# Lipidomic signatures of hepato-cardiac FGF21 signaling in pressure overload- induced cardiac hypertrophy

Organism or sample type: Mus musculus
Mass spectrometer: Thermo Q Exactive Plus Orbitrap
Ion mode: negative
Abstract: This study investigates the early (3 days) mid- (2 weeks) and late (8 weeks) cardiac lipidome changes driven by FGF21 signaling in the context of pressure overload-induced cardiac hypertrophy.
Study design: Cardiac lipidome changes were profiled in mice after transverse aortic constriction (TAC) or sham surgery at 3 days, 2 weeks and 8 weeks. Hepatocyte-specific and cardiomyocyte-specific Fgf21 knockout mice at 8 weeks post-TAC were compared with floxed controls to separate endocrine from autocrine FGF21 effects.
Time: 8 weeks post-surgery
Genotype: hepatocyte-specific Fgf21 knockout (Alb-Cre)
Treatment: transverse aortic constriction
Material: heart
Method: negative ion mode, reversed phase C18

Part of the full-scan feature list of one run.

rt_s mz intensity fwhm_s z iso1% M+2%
431 906.5509 1.8e5 8 1 57 -
431 745.8415 1.2e5 6 - - -
431 799.5491 1.0e5 8 - - -
431 279.1636 1.0e5 13 - - -
431 605.0267 9.5e4 23 - - -
431 205.0085 8.6e4 19 - - -
431 159.9776 7.4e4 34 - - -
432 894.4447 2.7e5 10 - - -
432 298.1565 1.1e5 36 - - -
432 541.0505 7.1e4 33 - - -
433 894.5663 3.4e5 9 1 58 -
433 814.5008 2.4e5 10 1 47 -
433 730.6194 2.2e5 18 - - -
433 768.5528 1.1e5 10 - - -
433 218.1291 9.8e4 13 - - -
433 747.1809 9.1e4 7 - - -
433 309.1744 8.2e4 20 - - -
433 465.0179 7.2e4 47 - - -
434 791.5643 3.0e5 15 - - -
434 246.9997 1.0e5 32 - - -
434 751.5299 7.5e4 9 - - -
434 485.0240 6.9e4 8 - - -
434 495.0286 6.5e4 13 - - -
434 178.8576 3.4e5 9 - - -
434 176.8581 1.7e5 5 - - -
434 878.4545 1.5e5 7 - - -
434 150.8882 1.1e5 14 - - -
434 174.9550 1.0e5 36 - - -
434 184.8576 8.2e4 28 - - -
434 202.8564 8.1e4 24 - - -
434 557.0249 6.3e4 34 - - -
434 477.0380 6.3e4 16 - - -
434 599.0355 6.1e4 11 - - -
435 924.4717 1.5e5 12 1 69 -
435 179.8559 1.1e5 28 - - -
435 445.0319 6.6e4 26 - - -
436 781.5028 3.9e5 8 1 46 -
436 725.6423 2.8e5 31 - - -
436 326.1881 2.4e5 51 - - -
436 333.8566 1.9e5 23 - - -
436 211.8492 1.2e5 14 - - -
436 188.9971 7.3e4 29 - - -
436 655.0404 7.2e4 12 - - -
436 176.0706 6.6e4 27 - - -
436 587.0356 6.1e4 14 - - -
437 212.8486 3.2e5 25 - - -
437 954.4038 1.5e5 7 1 63 43
437 431.0160 9.1e4 8 - - -
437 212.8450 8.6e4 13 - - -
437 527.0349 7.2e4 18 - - -
437 321.0179 6.3e4 31 - - -
437 579.0276 6.1e4 13 - - -
439 174.8598 3.5e5 28 - - -
439 925.4532 1.5e5 7 - - -
439 916.4038 1.2e5 7 1 77 81
439 915.4053 8.8e4 10 - - -
439 181.8561 8.4e4 15 - - -
439 539.0343 7.1e4 6 - - -
439 381.0199 6.2e4 14 - - -
440 848.5812 3.3e5 12 1 67 15
440 182.8605 2.6e5 15 - - -
440 206.8499 1.8e5 17 - - -
440 208.8482 1.1e5 20 - - -
440 855.5960 3.8e5 14 1 28 -
440 889.4531 2.3e5 12 1 47 -
440 474.2862 8.1e4 36 - - -
440 399.0104 7.2e4 17 - - -
440 808.5501 6.8e4 7 - - -
440 675.0475 6.2e4 18 - - -
440 251.1400 6.2e4 7 - - -
441 210.8478 2.1e5 23 - - -
441 325.1806 1.4e5 34 - - -
441 211.8461 8.3e4 9 - - -
441 195.0065 7.9e4 11 - - -
441 611.0341 6.5e4 33 - - -
441 808.5119 6.4e4 5 - - -
442 177.8588 4.0e5 15 - - -
442 944.4109 4.0e5 9 1 49 70
442 179.8590 2.8e5 16 - - -
442 870.4604 1.5e5 8 1 73 -
442 726.6458 1.3e5 31 - - -
442 180.8548 1.2e5 16 - - -
442 205.8769 8.6e4 23 - - -
442 840.6218 8.2e4 26 - - -
442 353.2009 8.0e4 20 - - -
442 349.0131 7.7e4 13 - - -
442 213.8463 7.0e4 11 - - -
443 888.4502 3.3e5 9 - - -
443 201.8581 2.4e5 25 - - -
443 182.8555 2.0e5 17 - - -
443 311.1637 1.5e5 25 - - -
443 214.8507 1.5e5 24 - - -
443 161.9123 1.2e5 23 - - -
443 304.8659 8.6e4 15 - - -
443 593.0435 7.2e4 28 - - -
443 204.9886 7.0e4 27 - - -
443 327.1806 6.7e4 26 - - -
443 253.1193 6.7e4 23 - - -
443 300.9918 6.5e4 30 - - -
443 862.5614 6.5e4 11 - - -
444 207.8777 1.3e5 20 - - -
444 214.8457 1.1e5 14 - - -
444 709.6471 7.9e4 17 - - -
444 816.5565 7.2e4 7 - - -
444 363.0091 6.5e4 5 - - -
444 209.8798 5.9e4 13 - - -
445 178.8577 3.7e5 11 - - -
445 240.8249 3.6e5 23 - - -
445 920.4604 2.4e5 9 - - -
445 334.8555 2.2e5 24 - - -
445 209.8490 1.9e5 26 - - -
445 840.5172 1.8e5 12 1 35 -
445 335.8567 1.3e5 19 - - -
445 201.8790 1.0e5 18 - - -
445 317.0062 9.2e4 14 - - -
445 302.8653 7.0e4 15 - - -
445 911.4303 6.1e4 7 - - -
445 247.8238 6.1e4 18 - - -
446 336.8563 3.3e5 21 - - -
446 242.8232 2.6e5 20 - - -
446 248.8257 2.3e5 16 - - -
446 245.8242 2.3e5 24 - - -
446 338.8581 1.5e5 17 - - -
446 762.5662 9.8e4 13 - - -
446 204.8781 9.7e4 22 - - -
446 735.5176 7.6e4 8 - - -
446 894.5506 6.2e4 14 - - -
446 836.5463 3.2e5 13 1 57 -
446 330.8576 1.6e5 24 - - -
446 198.8635 1.2e5 30 - - -
446 332.8558 1.1e5 21 - - -
446 734.5144 8.8e4 13 - - -
446 413.0059 6.9e4 9 - - -
447 193.9257 9.6e4 37 - - -
449 839.6194 1.4e5 32 - - -
449 219.1133 1.0e5 61 - - -
449 437.0234 8.1e4 29 - - -
450 199.8502 2.6e5 15 - - -
450 826.5619 1.5e5 22 - - -
450 323.0136 1.0e5 60 - - -
450 405.0172 7.2e4 17 - - -
450 368.9996 7.1e4 29 - - -
450 469.0297 7.1e4 31 - - -
451 172.0967 4.0e5 69 - - -
451 161.8844 3.7e5 44 - - -
451 155.8857 2.4e5 29 - - -
451 258.9008 1.6e5 30 - - -
451 804.5559 1.3e5 4 1 51 -
451 897.4599 8.9e4 10 - - -
451 216.8531 8.7e4 13 - - -
451 864.4500 7.2e4 14 - - -
451 231.0046 6.0e4 28 - - -
452 242.9056 3.9e5 14 - - -
452 1207.7701 1.4e5 7 1 70 -
452 870.5510 9.2e4 15 1 55 -
452 243.9058 8.6e4 13 - - -
452 273.0168 7.0e4 31 - - -
452 200.8504 5.9e4 11 - - -
452 752.5249 1.7e5 10 1 53 -
452 245.8947 1.0e5 11 - - -
452 212.9102 7.8e4 15 - - -
452 827.5649 7.4e4 25 - - -
452 226.9942 6.5e4 30 - - -
453 913.4539 1.0e5 14 - - -
454 244.8971 1.3e5 10 - - -
454 875.5660 8.6e4 10 1 62 -
454 214.9930 7.2e4 32 - - -
454 198.9035 5.9e4 8 - - -
455 243.8992 2.6e5 10 - - -
455 166.0861 6.2e4 27 - - -
456 233.0039 8.0e4 30 - - -
456 766.5397 3.5e5 6 1 58 20
456 341.8580 6.2e4 8 - - -
457 844.5958 1.3e5 63 - - -
457 221.1290 1.2e5 19 - - -
457 262.9950 6.7e4 30 - - -
457 219.0044 6.0e4 27 - - -
458 279.1715 1.0e5 68 - - -
458 742.6326 7.6e4 9 - - -
458 180.9884 6.8e4 23 - - -
459 778.5610 3.6e5 8 - - -
459 342.8556 9.6e4 13 - - -
459 250.9947 9.5e4 33 - - -
459 763.6042 9.5e4 62 - - -
459 161.8883 8.8e4 21 - - -
459 339.0087 6.6e4 23 - - -
459 245.0041 6.5e4 44 - - -
459 230.9875 5.9e4 8 - - -
459 387.0269 7.7e4 34 - - -
459 547.0218 7.4e4 15 - - -
459 757.5034 7.1e4 8 - - -
459 657.0564 6.2e4 28 - - -
459 308.9981 6.1e4 18 - - -
459 780.5678 6.0e4 4 - - -
459 429.0370 5.9e4 18 - - -
460 355.0202 1.2e5 22 - - -
460 234.9291 9.8e4 26 - - -
460 291.0074 9.7e4 27 - - -
460 259.0009 8.9e4 20 - - -
460 371.0153 8.7e4 22 - - -
460 419.0329 8.2e4 26 - - -
460 235.9304 7.2e4 7 - - -
460 202.9929 6.6e4 30 - - -
460 947.5824 6.3e4 4 - - -
460 565.0487 6.0e4 21 - - -
460 319.0023 6.0e4 19 - - -
460 842.5922 1.8e5 8 - - -
460 415.0217 8.6e4 19 - - -
460 383.0155 7.8e4 28 - - -
460 451.0393 7.5e4 5 - - -
460 553.0500 7.1e4 14 - - -
460 479.0338 6.6e4 29 - - -
460 643.0409 6.1e4 19 - - -
460 597.0556 6.0e4 21 - - -
460 152.9956 5.9e4 26 - - -
461 1028.5244 1.8e5 17 1 37 -
461 236.9299 1.5e5 53 - - -
461 561.0371 6.9e4 29 - - -
462 154.9729 9.2e4 9 - - -
462 864.6127 8.9e4 4 - - -
462 180.8893 8.6e4 13 - - -
462 521.0444 7.1e4 5 - - -
463 198.9409 3.9e5 54 - - -
463 158.8848 3.6e5 56 - - -
463 799.5498 3.6e5 10 - - -
463 189.8879 3.3e5 32 - - -
463 993.5739 2.1e5 16 1 47 -
463 224.8795 1.7e5 8 - - -
463 178.8872 1.7e5 21 - - -
463 487.0208 8.7e4 32 - - -
463 533.0423 6.7e4 23 - - -
464 222.8776 3.5e5 64 - - -
464 219.8780 2.7e5 24 - - -
464 220.8768 2.6e5 32 - - -
464 887.5653 1.6e5 7 - - -
464 233.9302 1.1e5 51 - - -
464 178.9765 7.8e4 13 - - -
465 159.8836 3.9e5 58 - - -
465 163.8863 2.7e5 10 - - -
465 157.8840 2.4e5 31 - - -
465 216.8789 2.1e5 42 - - -
465 1026.5236 1.7e5 17 - - -
465 163.8882 7.6e4 27 - - -
466 160.8849 2.7e5 51 - - -
466 218.8772 1.5e5 29 - - -
466 283.2641 1.3e5 9 - - -
466 176.8864 1.1e5 42 - - -
466 206.9718 9.3e4 15 - - -
466 200.9971 8.8e4 51 - - -
466 421.0121 6.7e4 23 - - -
466 599.0349 6.5e4 20 - - -
467 992.5695 3.3e5 16 - - -
467 870.4465 2.0e5 8 1 76 -
467 672.4980 1.4e5 9 - - -
467 900.3938 1.4e5 6 - - -
467 877.7376 1.1e5 9 - - -
467 174.0759 8.2e4 11 - - -
467 229.0089 7.9e4 32 - - -
468 327.2331 1.0e5 9 - - -
468 341.0041 9.1e4 37 - - -
468 497.0243 7.5e4 17 - - -
468 353.0245 7.4e4 26 - - -
468 174.8868 7.1e4 16 - - -
468 449.0061 6.0e4 6 - - -
468 822.4396 3.6e5 8 1 51 -
468 155.8857 3.3e5 36 - - -
468 1027.5226 2.9e5 18 - - -
468 862.5618 1.7e5 11 - - -
468 946.5803 1.6e5 15 - - -
468 221.8781 1.5e5 31 - - -
468 802.5401 1.2e5 9 - - -
468 899.3949 9.2e4 4 - - -
468 162.9976 7.2e4 62 - - -
469 838.4329 1.3e5 8 - - -
470 541.0309 7.5e4 18 - - -
470 543.0464 6.9e4 31 - - -
470 511.0397 6.2e4 6 - - -
470 563.0330 5.9e4 10 - - -
471 923.4110 1.1e5 6 - - -
471 188.9970 8.6e4 9 - - -
471 262.9949 7.0e4 8 - - -
471 625.0308 6.6e4 8 - - -
471 277.0105 6.5e4 9 - - -
471 351.0089 1.0e5 27 - - -
471 319.0022 8.5e4 12 - - -
472 926.4104 2.1e5 7 1 29 -
472 864.4504 1.6e5 7 - - -
472 447.0276 9.0e4 21 - - -
472 383.0156 8.4e4 29 - - -
472 235.9303 7.9e4 5 - - -
472 229.0088 7.9e4 31 - - -
472 593.0434 7.0e4 36 - - -
472 817.5806 7.0e4 15 - - -
472 177.8588 6.6e4 10 - - -
472 659.0358 6.2e4 9 - - -
473 728.5242 1.3e5 11 - - -
473 920.4121 1.3e5 4 - - -
473 890.4657 1.1e5 4 - - -
473 267.0063 7.3e4 12 - - -
473 569.0240 6.8e4 21 - - -
473 230.9878 6.0e4 13 - - -
474 283.0011 1.1e5 4 - - -
474 922.4103 8.4e4 6 - - -
474 591.0278 6.9e4 5 - - -
474 455.0142 6.4e4 7 - - -
474 661.0312 5.9e4 5 - - -
474 896.4599 9.2e4 9 - - -
474 395.0152 6.6e4 26 - - -
474 509.0240 6.2e4 24 - - -
475 819.5532 8.5e4 3 - - -
475 160.9726 6.0e4 31 - - -
476 833.7588 3.6e5 9 - - -
476 718.5408 2.5e5 9 1 38 -
476 897.4585 2.4e5 9 1 48 19
476 1482.0905 1.1e5 8 1 109 -
476 333.0183 8.6e4 10 - - -
476 298.1564 7.9e4 36 - - -
476 413.0259 6.5e4 16 - - -
476 565.0487 6.1e4 31 - - -
476 860.4544 6.1e4 5 - - -
476 253.1193 6.0e4 19 - - -
476 836.5813 1.9e5 10 - - -
476 230.9311 1.1e5 23 - - -
476 204.9885 8.7e4 35 - - -
476 846.5480 8.6e4 10 - - -
476 180.9884 8.1e4 36 - - -
476 154.9912 7.5e4 20 - - -
476 371.0152 6.8e4 34 - - -
476 401.0058 6.3e4 34 - - -
476 575.0530 6.2e4 20 - - -
476 321.0179 6.0e4 7 - - -
477 795.5516 1.5e5 23 1 58 -
477 815.6014 1.4e5 13 - - -
477 802.5615 1.3e5 23 - - -
477 892.5382 1.2e5 9 1 82 -
477 832.7525 1.2e5 10 - - -
477 926.4920 1.1e5 7 - - -
477 928.4910 1.0e5 10 - - -
477 339.0084 8.1e4 7 - - -
477 405.0174 7.6e4 32 - - -
477 212.9972 6.5e4 8 - - -
477 191.0816 6.4e4 13 - - -
477 223.0192 6.3e4 24 - - -
477 851.6011 6.1e4 10 - - -
478 768.5321 1.0e5 8 - - -
478 219.1132 8.7e4 36 - - -
478 214.9930 8.2e4 33 - - -
478 413.0060 6.1e4 27 - - -
478 837.5857 8.6e4 12 - - -
479 927.4907 1.2e5 9 - - -
479 291.0073 8.3e4 33 - - -
479 209.0033 6.1e4 7 - - -
480 814.5980 2.4e5 11 - - -
480 843.5933 1.5e5 30 - - -
480 234.9291 1.0e5 27 - - -
480 850.5975 9.3e4 11 - - -
480 279.1715 8.5e4 31 - - -
480 265.0105 5.9e4 31 - - -
481 246.9997 1.1e5 36 - - -
481 238.9319 6.6e4 42 - - -
481 342.8555 6.6e4 21 - - -
482 340.2036 8.0e4 34 - - -
482 455.0143 6.1e4 23 - - -
482 192.9884 8.3e4 30 - - -
482 763.6042 7.8e4 30 - - -
482 437.0235 7.6e4 32 - - -
482 154.9729 7.4e4 21 - - -
482 365.0247 7.2e4 25 - - -
482 169.0070 6.4e4 9 - - -
482 224.9950 6.1e4 29 - - -
483 419.0332 9.3e4 24 - - -
483 939.4701 8.9e4 10 1 54 -
483 212.9972 7.9e4 24 - - -
483 337.0297 7.8e4 27 - - -
483 487.0207 6.8e4 33 - - -
483 156.0653 6.7e4 31 - - -
483 341.8577 6.6e4 22 - - -
483 300.9917 5.9e4 29 - - -
484 859.5880 2.5e5 30 1 68 -
484 855.5958 2.4e5 10 1 34 -
484 180.9723 9.3e4 21 - - -
484 241.0101 8.9e4 44 - - -
484 174.8869 6.8e4 22 - - -
484 315.0076 6.4e4 12 - - -
484 757.0507 6.4e4 7 - - -
484 180.8893 6.1e4 29 - - -
484 923.4741 6.0e4 9 - - -
485 301.0117 7.7e4 24 - - -
485 356.9994 7.6e4 18 - - -
485 230.9880 6.7e4 6 - - -
485 226.9942 6.6e4 34 - - -
485 245.0040 6.1e4 19 - - -
485 417.0173 5.9e4 25 - - -
486 259.0008 8.2e4 27 - - -
486 221.1289 9.8e4 18 - - -
487 952.5076 2.2e5 14 - - -
487 415.0213 8.3e4 28 - - -
487 469.0295 8.0e4 33 - - -
487 891.4687 7.1e4 5 - - -
487 279.0062 5.9e4 20 - - -
